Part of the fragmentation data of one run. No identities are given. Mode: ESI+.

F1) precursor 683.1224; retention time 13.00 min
683.1219,10000 / 509.5010,1750 / 508.5090,1528 / 667.5095,1097 / 233.1719,895 / 215.1810,835 / 357.2778,795 / 409.2686,788 / 189.1611,781 / 95.0856,775 / 405.3510,768 / 253.1932,714 / 295.2441,707 / 105.0699,700 / 650.4368,667 / 663.7825,667 / 157.1162,660 / 297.2570,606 / 527.3957,606 / 403.2359,599 / 681.4475,599 / 679.4540,573 / 438.2889,545 / 433.2909,539 / 527.3608,539 / 380.2381,518 / 581.5868,518 / 681.4148,498.

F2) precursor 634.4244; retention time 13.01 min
634.4246,10000 / 357.2794,1880 / 520.3784,1708 / 457.3519,1578 / 290.0630,1506 / 631.4750,1449 / 431.2782,1406 / 617.6158,1334 / 519.3050,1191 / 630.0527,1177 / 631.6622,1162 / 172.1080,1090 / 205.1925,1076 / 348.2231,1076 / 203.0911,1047 / 191.1281,1033 / 313.1730,1033 / 629.5182,1033 / 482.4012,1019 / 173.1272,990 / 410.2436,975 / 521.3478,975 / 396.3237,961 / 493.3733,961 / 498.3323,961 / 621.1474,961 / 104.0727,947 / 205.0158,947.

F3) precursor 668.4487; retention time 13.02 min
668.4464,10000 / 355.2658,1481 / 622.0259,1411 / 666.4568,1333 / 313.2758,1108 / 389.2546,1108 / 666.7599,945 / 175.1348,899 / 279.2335,892 / 493.2958,884 / 429.2844,876 / 497.7995,845 / 337.2423,798 / 233.1723,783 / 390.2362,767 / 351.2304,744 / 309.2573,729 / 507.2979,713 / 187.1485,698 / 365.1473,682 / 664.4597,659 / 183.1677,643 / 275.1393,643 / 293.2067,643 / 665.5937,628 / 157.1212,620 / 311.2952,612 / 643.3980,612.

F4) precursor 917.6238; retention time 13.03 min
917.6244,10000 / 767.5173,644 / 331.2079,590 / 357.2662,547 / 166.1271,519 / 101.0916,509 / 233.1706,417 / 549.3613,417 / 915.5821,400 / 535.3275,395 / 549.2773,384 / 563.3683,384 / 826.5477,373 / 514.3328,368 / 180.1287,363 / 265.2487,363 / 469.5409,357 / 217.1061,352 / 555.3624,352 / 186.1263,346 / 263.1805,346 / 268.1609,346 / 477.2800,346 / 193.0617,341 / 365.2348,341 / 552.1824,341 / 710.4702,341 / 873.9197,341.

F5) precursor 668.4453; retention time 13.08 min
668.4461,10000 / 622.0340,1672 / 355.2560,1473 / 313.2659,1091 / 665.4739,744 / 666.4274,687 / 534.3370,680 / 149.1356,666 / 605.3913,659 / 414.3077,645 / 108.0884,623 / 166.1237,623 / 666.7856,609 / 313.1959,595 / 666.4580,595 / 438.7957,588 / 445.9535,567 / 389.2466,560 / 493.4662,560 / 146.0977,553 / 380.7584,553 / 299.2574,546 / 351.1968,539 / 666.5454,539 / 651.3660,531 / 313.2901,524 / 175.1263,517 / 307.2353,517.

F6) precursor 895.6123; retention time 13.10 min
895.6103,10000 / 892.2659,691 / 892.9174,512 / 115.0815,494 / 505.3412,448 / 893.2534,407 / 279.2197,403 / 132.1056,348 / 719.4949,343 / 389.2662,338 / 320.1248,334 / 893.8651,334 / 621.4129,320 / 646.0741,320 / 893.5682,311 / 893.9644,311 / 621.4448,307 / 99.0807,302 / 165.0939,302 / 321.1084,302 / 836.0845,302 / 221.7492,297 / 224.2069,297 / 401.7345,297 / 422.3112,297 / 233.1623,293 / 289.1772,293 / 814.7632,293.

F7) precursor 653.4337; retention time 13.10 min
653.4320,10000 / 651.4739,1454 / 313.2020,1097 / 357.2730,1013 / 109.1001,830 / 424.2521,815 / 175.1364,800 / 387.3145,731 / 621.4158,701 / 650.1223,685 / 461.2803,670 / 417.2632,632 / 433.2772,624 / 233.8047,617 / 299.2572,617 / 506.3418,586 / 108.1025,571 / 215.1458,571 / 327.2408,571 / 376.3751,571 / 521.3317,571 / 194.8550,556 / 247.2015,556 / 187.1240,548 / 281.2476,548 / 339.2596,548 / 650.6602,548 / 554.9028,533.

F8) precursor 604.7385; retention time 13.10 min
604.7360,10000 / 587.4377,1427 / 586.4515,1257 / 355.2514,1166 / 478.2981,1099 / 602.4808,1053 / 175.1326,940 / 447.2943,929 / 600.0577,929 / 447.2660,895 / 370.7437,872 / 254.2254,861 / 590.7272,850 / 474.2792,827 / 115.0836,815 / 254.1207,781 / 241.1034,770 / 447.1479,759 / 487.3885,759 / 137.1045,748 / 157.1207,748 / 124.0027,736 / 183.0277,736 / 391.1978,736 / 507.3203,736 / 177.1601,725 / 602.1371,725 / 206.1287,714.

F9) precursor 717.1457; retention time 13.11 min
717.1416,10000 / 575.4930,3057 / 416.3129,1899 / 576.5088,1406 / 417.3168,1204 / 341.2889,1169 / 299.2540,825 / 108.0860,818 / 177.1255,757 / 715.4434,737 / 226.1391,723 / 109.1001,710 / 607.8618,663 / 123.1165,656 / 171.1121,656 / 135.1183,629 / 175.1292,615 / 157.1243,595 / 403.8394,595 / 429.2802,588 / 282.2794,581 / 311.2526,581 / 308.3024,575 / 299.1852,561 / 678.4246,561 / 337.2796,555 / 470.2702,548 / 715.5516,541.

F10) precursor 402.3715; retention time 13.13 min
402.3697,10000 / 135.1159,1696 / 161.1318,1639 / 369.3495,1580 / 149.1324,1531 / 147.1175,1508 / 215.1783,1125 / 95.0862,1029 / 217.1928,900 / 175.1504,816 / 121.1026,764 / 163.1479,764 / 259.2357,760 / 105.0702,663 / 187.1440,647 / 123.1161,639 / 194.1547,635 / 370.3506,635 / 159.1164,599 / 145.1034,571 / 193.1961,567 / 107.0867,547 / 133.1026,518 / 119.0847,494 / 109.1014,482 / 189.1649,418 / 257.2287,414 / 162.1358,398.

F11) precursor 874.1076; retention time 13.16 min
874.1008,10000 / 175.1314,648 / 679.4575,591 / 447.2861,429 / 117.0933,344 / 737.5004,314 / 621.4213,304 / 870.8044,297 / 679.4152,290 / 795.5539,283 / 233.1758,280 / 506.3254,277 / 655.0997,277 / 680.4462,277 / 719.4869,277 / 260.1651,263 / 390.2577,263 / 739.4667,263 / 871.6349,250 / 157.0994,236 / 188.0985,233 / 389.2437,233 / 313.9273,223 / 565.3958,223 / 497.0760,219 / 505.3174,219 / 174.0745,216 / 371.3153,216.

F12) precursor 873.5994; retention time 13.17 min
873.5962,10000 / 175.1334,538 / 447.2968,461 / 389.2500,430 / 564.3842,422 / 115.0757,385 / 563.3776,358 / 679.4606,333 / 137.1075,324 / 331.2149,324 / 621.4215,319 / 117.0914,297 / 166.1298,289 / 108.0840,283 / 507.3430,280 / 233.1734,275 / 814.8628,264 / 506.3427,228 / 653.4200,216 / 853.6381,214 / 723.7106,211 / 494.7096,208 / 166.0938,202 / 342.7559,202 / 871.5640,202 / 349.6956,200 / 870.9985,200 / 146.0930,197.

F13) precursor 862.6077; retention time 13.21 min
389.2504,10000 / 679.4575,6543 / 447.2905,6440 / 117.0907,5459 / 737.5099,4731 / 795.5388,4731 / 233.1724,4629 / 505.3331,4451 / 313.1967,4004 / 175.1330,3992 / 186.1238,3967 / 621.4177,3904 / 563.3740,3826 / 564.3826,3774 / 157.1050,3584 / 331.2045,2986 / 115.0771,2705 / 506.3350,2563 / 622.4279,2512 / 738.5012,2512 / 853.5782,2334 / 448.2931,2322 / 206.1390,2067 / 371.2355,1952 / 215.1630,1926 / 561.3612,1901 / 680.4658,1772 / 487.3242,1760.

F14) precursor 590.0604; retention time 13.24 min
590.0605,10000 / 331.2028,970 / 175.1388,963 / 585.4758,622 / 447.2914,602 / 467.2921,582 / 292.2567,569 / 505.3354,562 / 555.6622,548 / 248.1158,528 / 249.1074,502 / 588.5290,495 / 563.3799,488 / 148.0841,468 / 233.1872,468 / 290.1559,462 / 312.2825,462 / 334.2316,455 / 545.3737,455 / 208.1393,448 / 244.2221,448 / 354.2915,441 / 588.4008,441 / 156.0821,435 / 261.1320,435 / 211.1506,428 / 588.3867,428 / 454.2711,421.

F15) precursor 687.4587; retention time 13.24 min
687.4539,10000 / 685.4800,1448 / 357.2764,1033 / 321.2473,1020 / 685.6118,967 / 389.2568,882 / 175.1326,856 / 523.3307,809 / 684.6125,783 / 117.0899,763 / 243.2123,756 / 505.3413,750 / 339.2729,737 / 410.2533,730 / 157.1219,711 / 447.2842,658 / 451.2560,651 / 179.1124,638 / 255.2130,638 / 526.3582,638 / 158.0860,632 / 356.2579,625 / 247.1700,618 / 685.6627,559 / 215.1748,553 / 565.3552,520 / 596.3658,493 / 685.7811,493.

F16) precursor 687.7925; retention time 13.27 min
687.7917,10000 / 337.2510,1243 / 414.3137,1190 / 563.3799,1105 / 391.2384,1084 / 355.2544,1053 / 261.1256,1011 / 135.1145,990 / 686.1674,969 / 371.2266,958 / 234.1718,948 / 515.2853,937 / 621.4250,937 / 623.3848,874 / 678.9791,874 / 357.2598,832 / 483.2955,832 / 565.3410,832 / 375.2290,811 / 141.0945,800 / 675.4601,800 / 194.1111,790 / 628.3971,790 / 309.2675,779 / 459.2792,779 / 680.4503,779 / 215.1486,769 / 358.2864,769.

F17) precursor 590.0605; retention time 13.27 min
590.0630,10000 / 149.1322,1017 / 447.2800,827 / 310.3127,770 / 503.3058,751 / 588.0765,741 / 244.1475,732 / 459.2690,684 / 186.1180,675 / 587.4183,665 / 314.1246,656 / 456.2586,656 / 99.0791,646 / 342.2105,646 / 389.7150,646 / 409.2686,646 / 314.2128,627 / 251.0241,608 / 588.4343,608 / 187.0613,599 / 348.2508,599 / 128.0720,589 / 196.0346,589 / 380.7505,589 / 466.2524,589 / 259.2092,580 / 317.1938,580 / 404.2097,580.

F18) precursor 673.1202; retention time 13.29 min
673.1151,10000 / 357.2780,3146 / 355.2577,1590 / 505.3264,1269 / 339.2614,1208 / 283.2641,1009 / 337.2516,986 / 358.2776,981 / 299.2552,870 / 157.1232,820 / 309.2599,720 / 356.2637,709 / 418.2748,648 / 475.2881,643 / 147.1146,621 / 149.1317,615 / 321.2573,587 / 281.2491,571 / 660.3874,571 / 195.1377,565 / 221.1530,565 / 109.1047,560 / 291.2113,543 / 163.1472,532 / 171.1147,532 / 621.4011,532 / 247.1697,521 / 447.2891,521.

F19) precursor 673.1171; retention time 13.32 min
673.1172,10000 / 357.2764,2855 / 358.2768,1299 / 355.2617,1079 / 117.0863,1021 / 339.2640,974 / 175.1343,847 / 308.2526,800 / 215.1726,789 / 389.2425,777 / 221.1535,714 / 431.2767,673 / 109.1031,661 / 201.1621,656 / 147.1122,644 / 603.4159,644 / 115.0785,632 / 593.3760,632 / 177.1148,621 / 283.2604,621 / 181.1226,603 / 505.3320,603 / 467.3046,568 / 372.2397,563 / 375.2983,563 / 435.2864,563 / 299.2603,551 / 621.4363,551.

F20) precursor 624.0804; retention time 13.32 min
622.0289,10000 / 540.0042,1063 / 477.9884,423.

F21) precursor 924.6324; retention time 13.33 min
924.6288,10000 / 922.0193,717 / 233.1698,588 / 923.0020,495 / 679.4592,459 / 447.3047,454 / 117.0870,449 / 921.9929,444 / 921.6376,433 / 683.3475,423 / 904.1464,408 / 563.3613,403 / 177.1469,392 / 433.2692,387 / 923.0631,377 / 607.3979,371 / 476.2489,361 / 277.1981,351 / 341.2908,351 / 736.4816,351 / 847.5579,351 / 921.5176,351 / 157.1056,346 / 781.5327,346 / 99.0767,330 / 491.3222,330 / 492.3159,330 / 881.0765,330.

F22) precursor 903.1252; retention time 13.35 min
903.1231,10000 / 175.1323,802 / 117.0929,526 / 235.1559,381 / 681.4692,342 / 901.6028,299 / 901.5610,297 / 177.1107,249 / 621.4285,240 / 157.1217,237 / 416.2270,235 / 855.2288,229 / 505.3289,226 / 679.4645,218 / 186.1176,215 / 244.1568,206 / 447.2944,206 / 541.0801,206 / 857.8790,206 / 506.3409,201 / 816.5248,201 / 206.1315,192 / 426.2464,186 / 558.2079,186 / 796.5327,186 / 161.1248,184 / 601.3775,181 / 715.2169,181.

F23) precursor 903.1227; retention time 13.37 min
903.1226,10000 / 186.1273,460 / 175.1312,362 / 505.3282,332 / 563.3745,309 / 313.1870,293 / 679.4476,293 / 795.5402,285 / 899.6048,271 / 506.3244,263 / 234.1699,253 / 447.2937,253 / 389.2527,237 / 681.4623,226 / 314.1987,223 / 901.5267,223 / 899.9261,221 / 391.2566,210 / 766.1557,202 / 331.7222,194 / 866.7855,192 / 225.1166,189 / 853.6145,189 / 603.4264,186 / 302.1993,184 / 360.2615,184 / 508.0151,184 / 124.0855,181.

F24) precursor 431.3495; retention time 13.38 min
165.0896,10000 / 167.0682,6904 / 191.1073,3862 / 163.1120,3289 / 165.0557,3250 / 203.1053,2544 / 219.1390,2467 / 207.1037,2238 / 177.0902,2180 / 175.1088,2123 / 137.0949,2084 / 178.0937,2046 / 193.0846,1989 / 162.0583,1969 / 151.0768,1951 / 201.1275,1702 / 135.0775,1664 / 137.0611,1664 / 219.1149,1567 / 135.1168,1549 / 125.1408,1530 / 177.1264,1492 / 315.0600,1395 / 189.0948,1357 / 374.0464,1338 / 95.0910,1320 / 163.1343,1320 / 181.0910,1320.

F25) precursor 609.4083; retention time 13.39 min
609.4087,10000 / 447.2910,787 / 563.3802,692 / 389.2465,579 / 409.2867,484 / 461.2784,470 / 261.1834,457 / 496.8250,421 / 505.3384,421 / 351.2450,393 / 387.2327,389 / 292.2998,371 / 604.3140,371 / 476.7916,357 / 607.3715,348 / 191.0152,339 / 607.4689,339 / 313.1869,335 / 166.1273,330 / 237.2283,330 / 409.7537,330 / 331.0917,326 / 351.2114,326.

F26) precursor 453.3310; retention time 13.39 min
187.0364,10000 / 453.3300,2366 / 411.3587,1010 / 185.0903,933 / 123.0832,883 / 425.1950,883 / 174.9945,831 / 167.1109,806 / 149.0447,793 / 98.9796,780 / 173.0753,780 / 205.0470,754 / 331.1677,754 / 278.2891,742 / 313.2714,703 / 159.1101,665 / 200.1577,640 / 121.1019,614 / 213.0896,614 / 413.2559,614 / 160.0856,588 / 246.0573,588 / 270.2014,588 / 326.1706,588 / 397.3860,576 / 202.0175,550 / 417.2953,550 / 188.0406,537.

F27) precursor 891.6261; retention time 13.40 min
737.5027,10000 / 505.3330,9189 / 679.4611,7646 / 389.2492,7451 / 447.2874,7295 / 233.1740,6323 / 621.4176,6304 / 186.1237,5830 / 563.3729,5376 / 448.2999,5039 / 795.5390,5020 / 680.4602,5000 / 175.1324,4922 / 215.1431,4526 / 115.0736,4031 / 562.3627,3794 / 853.5911,3616 / 117.0914,3479 / 244.1642,3398 / 313.1970,3398 / 371.2359,3301 / 157.1050,3281 / 506.3413,3162 / 291.2151,3025 / 235.1621,2925 / 738.5025,2905 / 796.5489,2786 / 889.1135,2610.

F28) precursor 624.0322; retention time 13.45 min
622.0282,10000 / 540.0045,1120 / 477.9872,483.

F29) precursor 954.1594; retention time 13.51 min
954.1513,10000 / 371.2454,934 / 305.0933,794 / 194.1220,716 / 898.6601,698 / 157.1205,655 / 853.5914,646 / 125.1429,637 / 784.4918,637 / 175.1377,620 / 571.9077,620 / 272.1906,611 / 572.2313,611 / 186.1222,593 / 795.4890,593 / 607.4018,585 / 584.3683,576 / 839.5275,567 / 597.2988,558 / 255.1683,550 / 915.3223,532 / 101.0965,515 / 322.7219,515 / 563.3568,515 / 161.1145,506 / 375.2324,506 / 446.2785,506 / 840.2087,506.

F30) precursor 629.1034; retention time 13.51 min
115.0765,10000 / 627.4923,9948 / 233.1725,9778 / 447.2878,9616 / 175.1304,9505 / 157.1236,8795 / 505.3290,7321 / 389.2560,7158 / 117.0914,6504 / 166.1275,6338 / 108.0851,6286 / 234.1799,5466 / 186.1214,5410 / 375.2518,5248 / 607.4126,4974 / 491.3158,4863 / 537.3155,4808 / 621.4226,4701 / 355.2566,4590 / 433.2781,4590 / 234.1057,4209 / 563.3613,4209 / 186.1525,4154 / 409.2678,4154 / 235.1624,3987 / 227.2445,3936 / 409.7917,3936 / 549.3544,3936.

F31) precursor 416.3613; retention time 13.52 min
151.0754,10000 / 416.3628,3467 / 191.1056,3328 / 150.0671,2664 / 152.0795,1570 / 177.0910,1421 / 107.0491,647 / 163.0737,629 / 123.0805,621 / 135.0807,558 / 137.0609,534 / 159.0767,460 / 164.0811,445 / 95.0863,424 / 122.0715,408.

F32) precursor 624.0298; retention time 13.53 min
622.0287,10000 / 540.0057,1183 / 477.9881,470.

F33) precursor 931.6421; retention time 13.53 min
931.6411,10000 / 215.1484,362 / 505.3217,340 / 737.5031,312 / 291.2104,309 / 795.5460,293 / 157.0955,262 / 157.1168,256 / 244.1760,256 / 177.1201,234 / 302.6985,228 / 447.2928,225 / 108.0817,222 / 331.1977,222 / 895.0959,209 / 118.0919,203 / 237.1699,203 / 906.9361,203 / 235.1544,200 / 358.7178,200 / 621.4128,200 / 563.3672,197 / 216.1628,193 / 234.1806,193 / 360.2611,193 / 506.3305,193 / 596.7202,193 / 694.1163,193.

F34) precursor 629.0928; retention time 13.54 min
629.0901,10000 / 117.0910,1954 / 137.1042,1514 / 505.3310,1326 / 175.1315,1263 / 331.2122,1211 / 375.2270,1149 / 447.2961,1034 / 607.3944,1023 / 389.2496,1013 / 157.1245,981 / 317.2124,939 / 614.4553,919 / 491.3197,908 / 174.0952,835 / 203.0912,835 / 627.4896,825 / 232.1185,814 / 351.7261,814 / 159.1383,804 / 186.1254,783 / 390.2527,783 / 564.3734,773 / 621.4175,773 / 108.0815,762 / 604.2549,762 / 119.0890,752 / 388.8390,752.

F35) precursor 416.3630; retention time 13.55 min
151.0753,10000 / 416.3622,2433 / 150.0670,1975 / 191.1060,1465 / 152.0802,1362 / 177.0902,778 / 123.0804,499 / 164.0834,413.

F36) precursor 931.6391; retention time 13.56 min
931.6393,10000 / 389.2616,495 / 679.4486,461 / 564.3761,379 / 737.5019,323 / 175.1342,304 / 680.4716,301 / 563.3739,298 / 505.3240,269 / 795.5308,260 / 390.2570,257 / 293.2064,254 / 506.6742,251 / 810.8923,251 / 233.1742,241 / 331.2436,238 / 906.7322,238 / 623.4200,235 / 854.5795,235 / 432.2539,229 / 447.2963,229 / 471.3358,229 / 891.6160,229 / 894.6016,219 / 228.1514,216 / 282.1835,216 / 677.4373,213 / 101.0614,210.

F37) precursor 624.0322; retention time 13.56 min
622.0284,10000 / 540.0052,1221 / 477.9878,412 / 558.0140,404.

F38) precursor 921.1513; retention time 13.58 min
186.1226,10000 / 737.5060,9160 / 795.5398,7822 / 679.4532,7437 / 505.3304,7051 / 447.2919,6870 / 563.3752,6597 / 389.2501,6577 / 621.4200,5669 / 371.2391,5239 / 911.6196,4717 / 175.1324,4536 / 157.1001,3855 / 235.1614,3696 / 564.3718,3650 / 429.2670,3538 / 157.1217,3357 / 313.1954,3198 / 331.2133,3198 / 677.4300,3130 / 117.0912,3040 / 448.2924,3015 / 622.4208,2993 / 854.5746,2881 / 797.5487,2629 / 912.6055,2607 / 738.4799,2585 / 390.2452,2517.

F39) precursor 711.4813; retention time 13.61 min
711.4752,10000 / 563.3717,1244 / 505.3373,1058 / 157.1184,983 / 709.5161,934 / 355.2571,866 / 186.1202,838 / 197.1162,818 / 429.2726,804 / 137.1043,790 / 115.0741,721 / 205.1182,721 / 679.4464,721 / 117.0910,680 / 309.2536,673 / 700.4069,673 / 255.1537,632 / 621.4158,618 / 536.3519,591 / 381.2372,570 / 708.4806,564 / 600.3720,557 / 244.1645,543 / 532.3442,543 / 686.7900,522 / 467.3263,515 / 175.1333,502 / 195.8005,502.

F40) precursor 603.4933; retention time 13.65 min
603.4932,10000 / 321.2386,8896 / 322.2422,1968 / 323.2520,1035.

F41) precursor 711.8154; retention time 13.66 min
711.8114,10000 / 175.1364,661 / 157.1211,618 / 505.3260,574 / 273.6999,550 / 660.2076,550 / 233.1713,544 / 389.2379,544 / 215.1850,537 / 709.4866,537 / 115.0759,531 / 351.8307,531 / 101.0674,525 / 449.2648,525 / 463.2839,525 / 429.2889,513 / 621.4070,500 / 371.2342,482 / 679.4453,482 / 461.2797,475 / 390.2374,469 / 116.0784,451 / 468.2948,451 / 473.0312,451 / 176.1362,445 / 709.5484,445 / 235.1239,439 / 437.7661,439.

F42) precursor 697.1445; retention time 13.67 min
505.3367,10000 / 101.0954,9931 / 157.1066,9610 / 347.2112,9610 / 115.0744,9541 / 175.1317,9281 / 695.5258,8245 / 447.2832,8180 / 215.1416,7790 / 291.2269,7595 / 525.8674,7595 / 467.8039,7530 / 331.2029,7465 / 117.0891,7335 / 417.2590,7075 / 387.2177,7010 / 405.2527,7010 / 537.3502,6945 / 579.3701,6490 / 554.8693,6231 / 233.1714,5971 / 414.2903,5650 / 621.4032,5585 / 651.4077,5520 / 684.4709,5455 / 313.6977,5390 / 172.1209,5325 / 389.2441,5260.

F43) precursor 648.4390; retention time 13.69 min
648.4382,10000 / 467.3020,656 / 438.2820,632 / 563.3705,577 / 505.3401,534 / 175.1301,500 / 389.2502,452 / 117.0889,418 / 255.1571,369 / 175.1525,360 / 273.1833,351 / 447.2920,323 / 525.3558,317 / 496.3355,293 / 116.0827,284 / 633.5289,278 / 247.0417,272 / 429.2801,269 / 108.0889,262 / 186.1262,262 / 157.1004,259 / 243.1719,250 / 291.2092,250 / 137.1117,235 / 621.4135,235 / 427.9202,232.

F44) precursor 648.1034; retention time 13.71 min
648.1035,10000 / 331.2062,574 / 621.4079,495 / 389.2508,465 / 447.2820,432 / 496.3337,421 / 137.1041,410 / 175.1293,375 / 273.1822,334 / 505.3364,328 / 371.2355,317 / 165.0879,301 / 108.0846,295 / 381.2242,279 / 380.2481,268 / 313.1945,263 / 431.2615,243 / 563.3826,235 / 503.3114,233 / 564.3956,224 / 609.8156,211 / 233.1794,208 / 533.3073,208 / 608.0730,208 / 645.4320,208 / 203.0910,205 / 374.7239,200 / 409.2683,200.

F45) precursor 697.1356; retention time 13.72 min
697.1364,10000 / 416.3113,1206 / 323.2721,1008 / 419.2595,868 / 417.3151,696 / 175.1332,670 / 694.5136,650 / 467.2805,644 / 695.5121,634 / 108.0848,603 / 414.3051,603 / 545.3517,572 / 371.2433,535 / 361.2063,530 / 434.2837,525 / 135.1144,520 / 693.4791,514 / 341.2759,509 / 569.3767,504 / 252.1541,494 / 118.0876,483 / 251.1690,483 / 429.7747,483 / 177.1361,478 / 306.2033,478 / 694.1585,468 / 166.1319,452 / 482.8152,442.

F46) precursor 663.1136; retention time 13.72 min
663.1141,10000 / 138.0583,1726 / 120.0479,1154 / 660.6949,1145 / 622.0337,1011 / 364.3346,984 / 236.2377,957 / 109.1028,912 / 117.0896,894 / 576.4640,859 / 549.3594,850 / 157.1264,832 / 527.3880,814 / 661.4468,778 / 660.9238,760 / 505.3155,742 / 203.1803,734 / 309.2581,688 / 279.2096,680 / 661.2033,680 / 526.3442,662 / 338.1652,653 / 628.2300,653 / 498.3230,644 / 195.1373,635 / 400.2634,635 / 247.2386,626 / 296.2442,626.

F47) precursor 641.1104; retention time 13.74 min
409.2607,10000 / 447.2860,7974 / 380.2451,5327 / 389.2511,4658 / 438.7851,4565 / 467.3048,4490 / 351.2249,4385 / 357.2789,4307 / 438.2789,4004 / 429.2806,3530 / 380.7483,3469 / 371.2417,3425 / 215.1432,3394 / 157.1011,3210 / 175.1302,3074 / 331.2130,3030 / 525.3602,2998 / 313.1962,2983 / 233.1718,2861 / 496.3282,2861 / 525.8508,2861 / 505.3434,2815 / 554.3652,2754 / 186.1251,2664 / 409.7645,2617 / 545.3600,2466 / 235.1675,2421 / 351.7259,2360.

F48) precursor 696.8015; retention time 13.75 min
696.8032,10000 / 438.7722,1287 / 416.3109,1092 / 115.0745,1024 / 680.4526,873 / 417.3195,820 / 438.2786,767 / 693.7864,767 / 175.1333,737 / 341.2784,737 / 569.3787,692 / 244.1691,677 / 173.1434,662 / 603.3984,662 / 438.5202,647 / 593.3889,640 / 351.8980,595 / 537.2836,595 / 447.2878,587 / 451.3123,587 / 137.1094,579 / 323.2728,572 / 390.9180,564 / 420.2562,564 / 496.3141,557 / 694.0275,557 / 613.4136,549 / 241.8237,542.

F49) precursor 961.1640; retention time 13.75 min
961.1598,10000 / 505.8372,538 / 506.3359,533 / 563.3851,462 / 853.6080,458 / 737.4792,430 / 795.5524,402 / 682.7957,369 / 955.5983,346 / 717.4484,336 / 944.1222,336 / 264.1852,332 / 186.1230,318 / 954.6449,318 / 177.1335,313 / 959.1857,308 / 888.6180,304 / 215.1407,299 / 606.3705,299 / 116.0785,294 / 796.5526,294 / 955.8936,290 / 775.2773,285 / 913.6196,285 / 391.2368,280 / 244.1598,276 / 291.2315,276 / 293.1978,276.

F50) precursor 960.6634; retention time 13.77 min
960.6590,10000 / 117.0863,887 / 175.1314,742 / 389.2495,629 / 157.1226,564 / 133.0933,489 / 235.1576,478 / 958.6637,478 / 796.5059,446 / 680.4579,441 / 186.1143,435 / 622.4117,382 / 789.8639,371 / 362.2246,360 / 564.3703,355 / 679.4370,349 / 159.1368,344 / 424.1739,344 / 679.4861,339 / 915.1364,333 / 244.1629,328 / 907.1465,328 / 919.8987,328 / 215.1615,317 / 391.2408,317 / 838.5891,317 / 902.5549,317 / 206.1428,306.

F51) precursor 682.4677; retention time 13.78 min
682.4598,10000 / 680.4767,956 / 460.2826,873 / 175.1327,845 / 665.4301,701 / 161.1130,634 / 409.2620,595 / 234.1869,584 / 233.1784,550 / 679.4636,545 / 137.1043,534 / 535.3363,522 / 563.3846,522 / 389.2421,472 / 621.4211,456 / 145.0603,434 / 651.4469,434 / 165.0974,428 / 561.3448,428 / 497.3152,422 / 166.0962,417 / 166.1313,417 / 331.2103,417 / 526.3536,417 / 195.8034,406 / 409.7621,406 / 576.2043,406 / 129.0875,395.

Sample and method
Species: Homo sapiens
Mass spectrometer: maXis
Study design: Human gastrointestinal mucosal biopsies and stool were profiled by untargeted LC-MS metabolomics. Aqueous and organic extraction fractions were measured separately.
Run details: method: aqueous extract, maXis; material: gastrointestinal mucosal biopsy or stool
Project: Human dataset
Accession: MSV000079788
